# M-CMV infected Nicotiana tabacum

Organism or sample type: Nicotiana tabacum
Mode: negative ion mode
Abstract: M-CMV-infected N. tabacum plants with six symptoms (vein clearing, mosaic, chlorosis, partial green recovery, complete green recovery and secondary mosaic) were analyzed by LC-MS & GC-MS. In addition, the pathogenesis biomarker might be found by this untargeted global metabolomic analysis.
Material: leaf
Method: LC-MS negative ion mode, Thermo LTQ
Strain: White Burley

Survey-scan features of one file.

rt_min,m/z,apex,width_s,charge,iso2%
5.78,664.5,3.5e4,2,1,18
5.78,820.7,2.3e4,7,1,17
5.78,764.6,1.4e4,3,-,-
5.78,315.5,1.2e4,2,-,-
5.78,649.8,1.2e4,16,-,-
5.78,650.7,1.0e4,3,1,-
5.78,875.7,9.0e3,32,1,-
5.78,722.6,8.2e3,2,-,-
5.78,723.5,6.6e3,3,-,-
5.78,433.6,6.1e3,4,1,-
5.78,662.9,6.1e3,13,-,-
5.78,352.4,5.9e3,3,-,-
5.78,316.5,6.2e4,3,-,-
5.78,634.8,2.1e4,24,-,-
5.78,459.6,1.4e4,21,-,-
5.78,452.5,8.8e3,1,1,-
5.78,676.2,7.7e3,3,-,-
5.78,644.6,5.7e3,3,-,-
5.79,759.7,5.3e4,21,1,-
5.79,717.7,3.5e4,25,1,-
5.79,517.6,2.8e4,21,-,-
5.79,645.8,2.2e4,10,-,-
5.79,873.7,2.2e4,38,-,-
5.79,791.7,9.8e3,30,1,-
5.79,544.4,6.1e3,2,-,-
5.79,545.5,5.8e3,3,1,-
5.79,464.8,5.7e3,4,-,-
5.80,445.5,2.0e5,29,1,15
5.80,346.4,1.2e5,49,-,-
5.80,559.7,9.9e4,21,1,-
5.80,819.7,4.8e4,8,-,-
5.80,648.8,2.1e4,21,-,-
5.80,405.5,1.7e4,32,-,-
5.80,660.8,1.6e4,29,-,-
5.80,763.7,1.2e4,4,-,-
5.80,562.7,8.4e3,19,-,-
5.80,519.6,8.2e3,21,-,-
5.80,779.7,8.1e3,4,-,-
5.80,632.8,7.8e3,7,-,-
5.80,659.0,7.5e3,15,-,-
5.80,634.0,6.9e3,14,-,-
5.80,350.6,6.5e3,3,-,-
5.80,407.7,5.7e3,8,-,-
5.80,314.2,2.8e4,3,-,-
5.80,394.9,1.2e4,2,-,-
5.80,94.9,9.7e3,89,-,-
5.80,372.9,7.1e3,5,-,-
5.80,138.1,6.2e3,37,-,-
5.81,283.4,2.3e6,2,1,2
5.81,567.0,9.3e4,2,-,-
5.81,629.1,1.8e4,1,-,-
5.81,729.3,1.2e4,2,-,-
5.81,847.3,8.9e3,4,1,-
5.81,615.2,8.8e3,1,-,-
5.81,748.5,8.1e3,5,-,-
5.81,669.5,6.3e3,3,-,-
5.81,668.7,6.2e3,3,-,-
5.81,843.8,5.9e3,2,1,-
5.82,300.9,4.7e4,2,1,-
5.82,227.3,2.6e4,2,1,-
5.82,712.6,2.5e4,6,1,-
5.82,585.2,1.9e4,2,1,-
5.82,743.6,9.9e3,5,-,-
5.82,687.5,8.1e3,3,1,-
5.82,731.4,6.5e3,4,-,-
5.82,345.4,5.0e5,30,-,-
5.82,403.5,1.0e5,29,-,-
5.82,647.8,2.5e4,21,-,-
5.82,641.1,1.1e4,3,1,-
5.82,343.6,7.3e3,3,-,-
5.82,460.6,6.8e3,14,-,-
5.83,429.0,5.2e4,3,1,-
5.83,385.1,2.8e4,3,1,-
5.83,659.8,2.3e4,20,-,-
5.83,518.6,1.3e4,20,-,-
5.83,705.5,9.8e3,4,1,25
5.84,311.5,1.9e4,3,1,-
5.85,401.0,5.1e5,3,1,-
5.85,135.0,5.0e4,3,1,-
5.85,91.0,3.6e4,3,-,-
5.85,428.2,1.3e4,3,-,-
5.85,432.5,8.0e3,3,-,-
5.85,861.2,7.8e3,7,-,-
5.85,418.5,7.2e3,3,-,-
5.85,357.0,3.2e5,2,1,5
5.85,715.2,2.5e4,2,1,-
5.85,744.7,1.9e4,6,-,-
5.85,375.2,8.6e3,3,-,-
5.85,433.4,6.2e3,3,-,-
5.85,398.4,6.1e3,4,-,-
5.85,309.4,6.0e3,2,-,-
5.86,703.3,6.8e3,3,-,-
5.86,355.3,5.8e3,4,-,-
5.87,745.4,1.3e5,5,1,-
5.87,790.7,1.3e4,45,-,-
5.88,685.5,2.9e4,7,1,-
5.91,855.6,1.5e4,4,1,29
5.91,106.2,9.2e3,4,-,-
5.91,763.7,6.9e3,8,-,-
5.91,184.1,1.3e4,96,-,-
